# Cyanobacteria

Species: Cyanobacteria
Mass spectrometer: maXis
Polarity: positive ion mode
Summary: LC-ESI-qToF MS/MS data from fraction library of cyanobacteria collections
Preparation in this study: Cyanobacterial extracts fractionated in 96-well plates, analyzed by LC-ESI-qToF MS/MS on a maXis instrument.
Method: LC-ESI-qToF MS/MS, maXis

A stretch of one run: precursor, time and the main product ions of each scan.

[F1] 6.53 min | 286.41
{"mass_to_charge": [92.29, 101.06, 117.09, 119.08, 149.13, 163.12, 177.09, 270.32, 284.30, 286.31], "rel": [8, 8, 9, 8, 7, 8, 8, 7, 12, 100]}

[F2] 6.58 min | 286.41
{"mass_to_charge": [127.15, 141.05, 141.44, 141.67, 142.12, 209.11, 220.94, 269.31, 284.29, 286.31], "rel": [6, 5, 6, 5, 6, 6, 10, 6, 5, 100]}

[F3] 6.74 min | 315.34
{"mass_to_charge": [144.58, 209.16, 224.11, 229.94, 257.05, 313.21, 313.67, 315.14, 315.15, 315.23], "rel": [3, 3, 4, 4, 3, 10, 3, 3, 3, 100]}

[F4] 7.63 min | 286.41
{"mass_to_charge": [103.07, 139.92, 161.10, 163.16, 211.10, 213.17, 267.21, 284.33, 286.27, 286.31], "rel": [5, 4, 8, 4, 5, 6, 4, 11, 5, 100]}

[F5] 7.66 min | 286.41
{"mass_to_charge": [137.13, 178.87, 198.57, 211.42, 232.22, 247.12, 252.19, 269.19, 284.33, 286.31], "rel": [5, 5, 5, 5, 5, 7, 5, 5, 11, 100]}

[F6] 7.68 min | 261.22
{"mass_to_charge": [128.49, 158.02, 213.15, 219.10, 229.64, 238.98, 253.83, 259.08, 259.29, 261.13], "rel": [7, 7, 7, 8, 7, 7, 9, 16, 9, 100]}

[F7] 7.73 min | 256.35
{"mass_to_charge": [84.45, 149.13, 149.91, 195.14, 241.07, 245.96, 254.25, 256.26, 256.30, 256.36], "rel": [8, 7, 6, 7, 6, 6, 7, 100, 9, 6]}

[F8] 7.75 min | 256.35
{"mass_to_charge": [88.84, 100.55, 123.45, 146.53, 158.15, 178.92, 183.09, 195.91, 196.14, 256.26], "rel": [4, 5, 4, 4, 4, 4, 4, 5, 4, 100]}

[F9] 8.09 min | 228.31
{"mass_to_charge": [128.95, 129.95, 141.96, 142.97, 145.93, 186.95, 203.64, 207.12, 216.13, 228.23], "rel": [6, 7, 7, 7, 11, 7, 7, 7, 9, 100]}

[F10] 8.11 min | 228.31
{"mass_to_charge": [128.08, 128.95, 145.90, 145.93, 185.02, 186.95, 191.19, 209.13, 228.13, 228.23], "rel": [6, 9, 6, 11, 6, 8, 7, 7, 7, 100]}

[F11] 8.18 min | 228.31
{"mass_to_charge": [81.94, 124.88, 145.93, 146.96, 163.94, 186.95, 211.00, 226.23, 228.23, 228.26], "rel": [7, 7, 20, 7, 11, 11, 6, 6, 100, 15]}

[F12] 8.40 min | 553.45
{"mass_to_charge": [156.08, 177.11, 287.15, 318.21, 525.27, 551.35, 551.71, 551.82, 551.89, 553.25], "rel": [6, 6, 6, 5, 7, 24, 6, 9, 6, 100]}

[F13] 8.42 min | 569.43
{"mass_to_charge": [190.91, 226.95, 227.96, 362.92, 399.92, 430.91, 562.87, 567.30, 569.23, 569.31], "rel": [13, 15, 12, 17, 13, 12, 12, 16, 100, 59]}

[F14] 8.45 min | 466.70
{"mass_to_charge": [128.95, 158.96, 220.93, 232.13, 355.92, 446.20, 463.76, 464.27, 464.90, 466.53], "rel": [6, 6, 7, 7, 7, 7, 5, 6, 7, 100]}

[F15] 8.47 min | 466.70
{"mass_to_charge": [198.34, 265.95, 375.85, 383.17, 400.21, 426.95, 463.79, 464.31, 464.52, 466.54], "rel": [8, 9, 8, 8, 8, 7, 8, 13, 8, 100]}

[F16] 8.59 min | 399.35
{"mass_to_charge": [145.10, 164.10, 204.98, 208.89, 236.18, 397.25, 397.33, 397.74, 399.21, 399.26], "rel": [7, 7, 7, 8, 6, 16, 7, 8, 100, 12]}

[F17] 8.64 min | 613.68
{"mass_to_charge": [156.90, 174.99, 226.95, 262.93, 343.20, 379.31, 611.41, 613.34, 613.46, 613.54], "rel": [9, 8, 14, 10, 7, 9, 9, 35, 100, 9]}

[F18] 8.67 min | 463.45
{"mass_to_charge": [132.84, 323.94, 330.92, 376.25, 397.00, 410.79, 428.35, 449.45, 461.15, 463.30], "rel": [45, 35, 30, 34, 34, 38, 31, 42, 36, 100]}

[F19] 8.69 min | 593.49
{"mass_to_charge": [137.09, 286.23, 460.22, 460.26, 460.90, 531.41, 533.26, 534.26, 591.44, 593.27], "rel": [7, 8, 13, 8, 7, 8, 19, 17, 9, 100]}

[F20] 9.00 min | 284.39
{"mass_to_charge": [97.10, 123.19, 124.12, 139.11, 141.96, 196.71, 201.04, 216.97, 247.24, 284.29], "rel": [7, 6, 7, 5, 6, 7, 5, 6, 5, 100]}

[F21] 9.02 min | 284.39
{"mass_to_charge": [122.11, 131.09, 133.04, 149.13, 171.14, 215.05, 229.93, 232.66, 267.21, 284.29], "rel": [5, 5, 4, 5, 4, 5, 4, 4, 7, 100]}

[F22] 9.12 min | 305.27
{"mass_to_charge": [149.02, 172.17, 185.03, 200.63, 243.31, 285.29, 303.11, 303.15, 305.16, 305.25], "rel": [6, 7, 8, 7, 8, 7, 8, 7, 100, 9]}

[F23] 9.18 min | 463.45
{"mass_to_charge": [200.13, 243.26, 276.27, 327.93, 336.22, 390.26, 417.14, 461.17, 463.29, 463.78], "rel": [30, 27, 30, 28, 33, 26, 27, 28, 100, 47]}

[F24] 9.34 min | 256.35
{"mass_to_charge": [143.04, 174.12, 185.15, 213.01, 215.88, 231.64, 238.19, 254.24, 256.26, 256.30], "rel": [9, 9, 8, 10, 8, 9, 10, 10, 100, 9]}

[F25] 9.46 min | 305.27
{"mass_to_charge": [159.11, 172.10, 185.89, 187.13, 268.47, 280.87, 301.14, 301.21, 303.11, 305.16], "rel": [8, 11, 7, 8, 8, 7, 9, 8, 7, 100]}

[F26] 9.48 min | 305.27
{"mass_to_charge": [159.00, 172.10, 187.44, 188.86, 238.91, 261.15, 303.10, 303.14, 305.16, 305.32], "rel": [6, 8, 5, 8, 7, 7, 10, 6, 100, 6]}

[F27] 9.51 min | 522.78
{"mass_to_charge": [177.08, 244.08, 252.87, 288.92, 320.88, 350.88, 368.25, 391.81, 405.85, 522.60], "rel": [9, 9, 10, 10, 9, 9, 10, 9, 10, 100]}

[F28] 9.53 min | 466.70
{"mass_to_charge": [141.13, 265.95, 315.65, 343.13, 411.22, 413.31, 447.36, 463.30, 464.32, 466.53], "rel": [2, 2, 2, 2, 2, 2, 2, 4, 2, 100]}

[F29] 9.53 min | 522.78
{"mass_to_charge": [179.11, 184.89, 226.86, 237.03, 270.33, 302.81, 389.85, 415.18, 483.31, 522.60], "rel": [8, 13, 10, 8, 7, 8, 8, 8, 10, 100]}

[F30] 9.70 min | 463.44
{"mass_to_charge": [165.08, 242.29, 281.15, 390.21, 392.68, 393.21, 398.24, 461.26, 463.16, 463.28], "rel": [25, 26, 27, 25, 24, 38, 24, 34, 27, 100]}

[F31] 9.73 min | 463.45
{"mass_to_charge": [52.17, 158.96, 164.08, 247.20, 394.23, 417.21, 423.24, 463.14, 463.29, 463.77], "rel": [26, 33, 24, 23, 38, 24, 24, 25, 40, 100]}

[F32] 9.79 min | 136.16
{"mass_to_charge": [71.52, 99.63, 106.07, 107.07, 109.08, 114.26, 120.08, 121.09, 136.11, 136.14], "rel": [5, 5, 5, 6, 6, 5, 5, 22, 100, 5]}

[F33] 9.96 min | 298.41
{"mass_to_charge": [127.83, 147.06, 161.14, 184.89, 185.92, 239.16, 250.98, 252.88, 298.31], "rel": [6, 9, 6, 12, 7, 6, 6, 15, 100]}

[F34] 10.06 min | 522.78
{"mass_to_charge": [253.88, 285.03, 388.85, 441.01, 456.84, 485.80, 518.39, 519.30, 522.52, 522.60], "rel": [4, 3, 7, 2, 2, 4, 3, 3, 3, 100]}

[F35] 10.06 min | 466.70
{"mass_to_charge": [156.95, 228.27, 242.29, 265.96, 463.28, 464.26, 466.31, 466.34, 466.53, 466.60], "rel": [7, 6, 7, 11, 9, 10, 9, 7, 100, 7]}

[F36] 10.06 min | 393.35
{"mass_to_charge": [127.03, 129.99, 131.86, 174.11, 259.09, 280.23, 329.24, 391.27, 391.31, 393.21], "rel": [6, 8, 6, 6, 6, 8, 7, 6, 7, 100]}

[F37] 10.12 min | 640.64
{"mass_to_charge": [90.98, 130.07, 226.95, 243.94, 265.95, 304.97, 407.19, 569.35, 638.39, 640.41], "rel": [25, 24, 52, 27, 22, 25, 28, 43, 23, 100]}

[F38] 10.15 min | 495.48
{"mass_to_charge": [226.95, 248.83, 362.93, 463.28, 492.55, 493.56, 495.24, 495.30, 495.41, 495.56], "rel": [18, 2, 4, 1, 3, 2, 2, 100, 3, 2]}

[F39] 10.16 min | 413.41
{"mass_to_charge": [189.02, 301.13, 301.16, 303.15, 349.19, 371.15, 410.47, 411.24, 411.47, 413.26], "rel": [8, 11, 8, 7, 7, 9, 33, 7, 11, 100]}

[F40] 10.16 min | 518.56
{"mass_to_charge": [268.96, 270.31, 305.13, 306.13, 361.19, 415.26, 417.25, 473.32, 516.32, 518.38], "rel": [19, 22, 27, 19, 100, 18, 28, 70, 18, 19]}

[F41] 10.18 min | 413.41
{"mass_to_charge": [171.00, 284.14, 301.14, 303.15, 345.26, 365.05, 371.25, 410.47, 411.48, 413.26], "rel": [4, 3, 11, 2, 3, 2, 3, 4, 5, 100]}

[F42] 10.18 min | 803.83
{"mass_to_charge": [158.96, 226.95, 301.14, 410.48, 413.26, 414.27, 415.27, 431.27, 803.47, 803.53], "rel": [19, 14, 19, 7, 100, 27, 8, 7, 8, 16]}

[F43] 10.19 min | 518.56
{"mass_to_charge": [177.05, 226.95, 249.07, 270.31, 311.94, 417.25, 451.37, 473.32, 485.82, 518.36], "rel": [34, 39, 40, 52, 36, 54, 63, 100, 38, 40]}

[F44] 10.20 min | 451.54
{"mass_to_charge": [127.04, 231.10, 239.16, 247.12, 267.14, 413.27, 414.27, 449.20, 451.22, 451.38], "rel": [9, 11, 11, 9, 9, 55, 11, 16, 17, 100]}

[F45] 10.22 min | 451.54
{"mass_to_charge": [297.10, 317.90, 351.22, 372.29, 375.19, 413.26, 419.76, 451.21, 451.27, 451.38], "rel": [6, 6, 6, 5, 5, 8, 9, 8, 7, 100]}

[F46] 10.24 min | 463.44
{"mass_to_charge": [165.01, 220.97, 226.96, 242.28, 337.16, 393.21, 419.04, 463.16, 463.30, 463.78], "rel": [28, 28, 30, 43, 26, 49, 31, 38, 100, 37]}

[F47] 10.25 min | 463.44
{"mass_to_charge": [158.97, 226.95, 392.95, 393.21, 432.27, 443.35, 461.17, 463.11, 463.30, 463.78], "rel": [17, 35, 16, 28, 16, 15, 19, 18, 100, 53]}

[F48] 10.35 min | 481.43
{"mass_to_charge": [252.88, 355.22, 365.18, 409.82, 442.30, 479.21, 481.26, 481.32, 481.52, 481.54], "rel": [11, 10, 10, 14, 12, 18, 100, 10, 56, 62]}

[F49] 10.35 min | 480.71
{"mass_to_charge": [242.27, 256.26, 349.18, 386.31, 397.39, 430.77, 459.59, 477.78, 480.51, 480.55], "rel": [9, 25, 10, 9, 10, 11, 9, 9, 76, 100]}

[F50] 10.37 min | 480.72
{"mass_to_charge": [190.97, 270.31, 271.28, 276.23, 333.21, 441.30, 478.17, 478.24, 478.28, 480.55], "rel": [5, 5, 5, 5, 5, 8, 5, 6, 5, 100]}

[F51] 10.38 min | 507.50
{"mass_to_charge": [184.90, 226.95, 256.26, 267.98, 437.23, 504.53, 505.34, 507.24, 507.32, 507.80], "rel": [14, 10, 10, 11, 20, 10, 14, 11, 100, 10]}

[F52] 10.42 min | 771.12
{"mass_to_charge": [158.97, 226.95, 362.93, 430.92, 498.90, 566.88, 634.88, 702.86, 769.42, 771.49], "rel": [31, 58, 18, 20, 44, 51, 35, 16, 13, 100]}

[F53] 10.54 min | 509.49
{"mass_to_charge": [142.95, 178.40, 200.87, 226.95, 441.32, 472.25, 507.33, 509.32, 509.52, 509.55], "rel": [12, 11, 12, 11, 14, 12, 47, 100, 12, 16]}

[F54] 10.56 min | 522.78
{"mass_to_charge": [270.31, 349.21, 386.99, 389.23, 453.18, 505.68, 519.36, 520.33, 521.27, 522.60], "rel": [3, 1, 1, 1, 1, 1, 1, 2, 1, 100]}

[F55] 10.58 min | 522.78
{"mass_to_charge": [184.88, 268.30, 270.31, 320.86, 374.95, 442.30, 455.28, 480.51, 521.25, 522.60], "rel": [2, 2, 3, 3, 1, 1, 1, 3, 2, 100]}

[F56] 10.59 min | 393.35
{"mass_to_charge": [184.89, 226.95, 253.88, 290.22, 327.21, 327.93, 362.18, 393.21, 393.30, 393.52], "rel": [7, 11, 6, 8, 8, 9, 6, 100, 6, 7]}

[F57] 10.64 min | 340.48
{"mass_to_charge": [129.99, 135.00, 141.99, 165.37, 207.87, 271.13, 340.18, 340.36, 340.69], "rel": [4, 4, 5, 4, 4, 9, 15, 100, 5]}

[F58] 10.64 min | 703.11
{"mass_to_charge": [158.97, 226.95, 226.99, 252.88, 362.92, 430.92, 431.91, 498.90, 566.89, 701.40], "rel": [36, 100, 12, 15, 30, 63, 12, 27, 24, 21]}

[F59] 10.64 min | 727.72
{"mass_to_charge": [158.96, 169.04, 252.88, 298.93, 362.94, 430.92, 470.95, 524.81, 592.71, 727.46], "rel": [12, 8, 15, 7, 8, 9, 8, 9, 8, 100]}

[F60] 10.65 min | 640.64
{"mass_to_charge": [226.95, 265.16, 283.26, 301.17, 355.37, 401.94, 569.33, 599.44, 625.42, 640.41], "rel": [18, 21, 20, 21, 18, 18, 17, 17, 19, 100]}

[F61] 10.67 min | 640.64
{"mass_to_charge": [200.11, 226.95, 239.10, 272.19, 284.98, 401.93, 407.20, 611.51, 637.38, 640.41], "rel": [20, 16, 16, 20, 18, 16, 16, 17, 27, 100]}

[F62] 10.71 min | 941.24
{"mass_to_charge": [226.95, 269.96, 430.92, 522.60, 523.60, 524.60, 524.63, 804.87, 838.76, 869.42], "rel": [11, 7, 8, 100, 54, 11, 11, 9, 7, 7]}

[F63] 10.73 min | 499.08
{"mass_to_charge": [158.96, 226.95, 294.94, 362.93, 441.29, 455.31, 458.96, 463.29, 497.24, 497.31], "rel": [18, 100, 13, 19, 8, 7, 8, 7, 13, 18]}

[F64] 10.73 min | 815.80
{"mass_to_charge": [226.95, 227.95, 242.92, 362.92, 444.78, 609.82, 811.57, 814.07, 815.51, 816.05], "rel": [14, 11, 10, 10, 10, 11, 15, 10, 100, 13]}

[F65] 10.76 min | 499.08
{"mass_to_charge": [119.39, 158.96, 168.09, 226.95, 227.96, 228.08, 294.95, 362.93, 497.28, 497.55], "rel": [7, 22, 9, 100, 11, 8, 12, 11, 11, 14]}

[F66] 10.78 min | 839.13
{"mass_to_charge": [158.96, 226.95, 265.96, 430.91, 441.30, 498.90, 566.89, 702.86, 770.86, 771.49], "rel": [22, 100, 14, 26, 17, 13, 38, 32, 20, 13]}

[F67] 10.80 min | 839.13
{"mass_to_charge": [158.96, 226.95, 265.96, 362.93, 430.91, 634.88, 702.87, 838.84, 839.18, 839.48], "rel": [25, 100, 21, 37, 37, 21, 69, 27, 26, 28]}

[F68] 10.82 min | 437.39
{"mass_to_charge": [109.08, 162.95, 184.89, 265.27, 315.16, 371.16, 394.88, 434.32, 435.74, 437.24], "rel": [4, 4, 7, 4, 6, 5, 4, 4, 4, 100]}

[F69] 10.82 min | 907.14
{"mass_to_charge": [158.96, 226.95, 294.94, 362.92, 469.91, 498.90, 634.88, 770.86, 771.86, 903.56], "rel": [25, 100, 19, 35, 16, 21, 28, 25, 17, 25]}

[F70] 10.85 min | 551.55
{"mass_to_charge": [157.08, 199.13, 219.12, 381.29, 481.26, 482.28, 503.26, 508.55, 551.35, 551.83], "rel": [11, 12, 11, 10, 14, 12, 10, 18, 100, 17]}

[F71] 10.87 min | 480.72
{"mass_to_charge": [131.09, 233.02, 242.28, 254.28, 325.06, 362.94, 441.30, 442.30, 477.30, 480.55], "rel": [5, 4, 4, 5, 4, 4, 35, 27, 4, 100]}

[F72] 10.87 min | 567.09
{"mass_to_charge": [158.96, 226.95, 227.95, 294.94, 362.92, 363.93, 430.92, 564.35, 565.29, 565.36], "rel": [23, 100, 14, 20, 45, 13, 18, 11, 10, 11]}

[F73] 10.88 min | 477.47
{"mass_to_charge": [55.35, 90.98, 155.08, 204.00, 236.16, 441.30, 471.81, 475.30, 477.30, 477.49], "rel": [49, 45, 55, 39, 54, 43, 48, 40, 100, 41]}

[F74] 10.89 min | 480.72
{"mass_to_charge": [166.09, 221.41, 277.16, 411.74, 441.30, 442.30, 443.30, 448.28, 448.77, 480.55], "rel": [4, 5, 4, 4, 52, 11, 6, 4, 4, 100]}

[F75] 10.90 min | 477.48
{"mass_to_charge": [184.89, 373.22, 441.30, 459.28, 474.32, 475.12, 475.19, 475.39, 477.23, 477.31], "rel": [40, 50, 73, 82, 41, 44, 48, 48, 49, 100]}

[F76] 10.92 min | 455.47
{"mass_to_charge": [122.10, 184.89, 189.03, 250.97, 320.87, 364.01, 453.23, 453.29, 455.23, 455.31], "rel": [10, 24, 10, 10, 11, 9, 14, 18, 16, 100]}

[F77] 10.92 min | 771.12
{"mass_to_charge": [226.95, 294.94, 362.93, 430.91, 498.90, 566.89, 702.86, 769.42, 770.84, 771.49], "rel": [81, 15, 42, 50, 41, 44, 17, 14, 13, 100]}

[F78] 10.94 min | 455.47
{"mass_to_charge": [196.07, 390.22, 390.26, 414.30, 453.22, 453.30, 455.21, 455.24, 455.31, 455.38], "rel": [6, 6, 9, 7, 11, 13, 9, 8, 100, 7]}

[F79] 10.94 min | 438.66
{"mass_to_charge": [202.21, 214.25, 223.52, 242.06, 243.29, 287.64, 297.62, 321.86, 371.16, 438.50], "rel": [5, 9, 6, 6, 7, 5, 8, 6, 9, 100]}

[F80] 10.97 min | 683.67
{"mass_to_charge": [173.08, 216.92, 226.95, 262.86, 288.12, 315.19, 557.31, 680.49, 683.43, 683.65], "rel": [13, 8, 30, 9, 12, 9, 9, 8, 100, 8]}

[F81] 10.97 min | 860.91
{"mass_to_charge": [158.96, 226.95, 320.86, 430.91, 438.50, 439.51, 441.29, 442.30, 443.30, 860.54], "rel": [23, 43, 12, 12, 21, 14, 100, 46, 12, 35]}

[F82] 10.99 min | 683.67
{"mass_to_charge": [93.47, 226.95, 249.11, 305.16, 389.86, 419.24, 441.29, 681.42, 683.43, 683.64], "rel": [7, 15, 7, 6, 7, 7, 6, 9, 100, 8]}

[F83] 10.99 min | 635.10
{"mass_to_charge": [158.96, 226.95, 265.95, 294.93, 362.93, 430.91, 431.91, 432.93, 553.31, 633.41], "rel": [36, 100, 13, 27, 50, 48, 11, 12, 12, 13]}

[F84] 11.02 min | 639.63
{"mass_to_charge": [155.06, 184.12, 294.95, 381.20, 404.91, 569.32, 570.32, 637.39, 639.31, 639.41], "rel": [9, 9, 12, 9, 11, 11, 15, 21, 13, 100]}

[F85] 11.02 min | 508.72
{"mass_to_charge": [265.97, 284.29, 422.97, 437.24, 441.30, 442.31, 507.20, 508.33, 508.54, 508.82], "rel": [13, 22, 10, 12, 30, 16, 17, 29, 100, 10]}

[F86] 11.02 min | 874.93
{"mass_to_charge": [158.96, 226.95, 265.96, 430.92, 438.50, 441.30, 455.31, 456.32, 457.33, 608.87], "rel": [14, 34, 24, 13, 23, 61, 100, 20, 12, 12]}

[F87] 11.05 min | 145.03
{"mass_to_charge": [103.95, 105.95, 121.96, 123.96, 127.06, 131.96, 131.99, 133.96, 135.10, 144.98], "rel": [100, 19, 51, 23, 6, 61, 6, 25, 6, 13]}

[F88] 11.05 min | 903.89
{"mass_to_charge": [158.96, 200.95, 226.95, 265.96, 362.93, 471.28, 498.90, 566.88, 770.85, 903.57], "rel": [27, 14, 100, 16, 26, 16, 16, 27, 23, 30]}

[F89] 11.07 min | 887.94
{"mass_to_charge": [226.95, 430.91, 455.31, 456.31, 457.32, 480.99, 488.86, 566.87, 592.82, 817.51], "rel": [21, 13, 100, 50, 15, 10, 10, 10, 13, 13]}

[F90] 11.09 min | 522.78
{"mass_to_charge": [252.88, 270.31, 320.86, 442.30, 455.25, 455.31, 456.31, 485.79, 519.32, 522.60], "rel": [2, 1, 1, 1, 1, 5, 2, 1, 1, 100]}

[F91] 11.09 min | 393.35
{"mass_to_charge": [126.98, 149.64, 158.96, 167.03, 167.08, 226.96, 259.92, 274.71, 362.70, 393.21], "rel": [7, 7, 11, 7, 7, 10, 7, 7, 9, 100]}

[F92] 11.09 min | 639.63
{"mass_to_charge": [122.10, 226.95, 287.10, 335.97, 352.91, 362.93, 495.82, 569.32, 591.31, 639.41], "rel": [8, 12, 8, 9, 8, 11, 10, 11, 9, 100]}

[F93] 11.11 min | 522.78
{"mass_to_charge": [184.89, 252.88, 270.32, 320.86, 455.31, 456.31, 457.32, 485.30, 520.33, 522.60], "rel": [2, 2, 3, 2, 8, 4, 2, 1, 2, 100]}

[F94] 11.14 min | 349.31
{"mass_to_charge": [129.98, 160.13, 215.05, 221.65, 347.13, 347.16, 347.21, 347.27, 349.18, 349.30], "rel": [4, 6, 4, 5, 6, 9, 8, 4, 100, 3]}

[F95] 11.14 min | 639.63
{"mass_to_charge": [226.95, 272.19, 283.26, 569.32, 570.32, 571.33, 607.38, 635.47, 639.35, 639.41], "rel": [8, 7, 11, 6, 11, 8, 7, 7, 6, 100]}

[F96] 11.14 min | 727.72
{"mass_to_charge": [169.98, 252.87, 320.87, 507.31, 575.76, 592.81, 660.81, 685.43, 693.97, 727.46], "rel": [8, 16, 14, 7, 8, 8, 12, 9, 7, 100]}

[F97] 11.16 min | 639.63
{"mass_to_charge": [186.88, 230.93, 243.94, 257.13, 283.26, 315.18, 362.93, 553.33, 569.31, 639.41], "rel": [6, 6, 6, 6, 15, 6, 7, 6, 12, 100]}

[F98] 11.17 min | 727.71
{"mass_to_charge": [177.12, 226.95, 252.88, 298.31, 524.83, 592.82, 685.46, 686.47, 727.46, 727.78], "rel": [9, 11, 10, 9, 11, 9, 11, 11, 100, 9]}

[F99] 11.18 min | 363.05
{"mass_to_charge": [155.33, 158.96, 226.95, 227.96, 361.12, 361.15, 361.28, 362.70, 363.16, 363.34], "rel": [10, 32, 100, 12, 8, 11, 8, 10, 17, 8]}

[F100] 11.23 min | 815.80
{"mass_to_charge": [135.01, 158.97, 178.99, 226.95, 244.18, 270.98, 430.91, 813.48, 813.52, 815.51], "rel": [7, 13, 8, 19, 7, 11, 10, 10, 8, 100]}
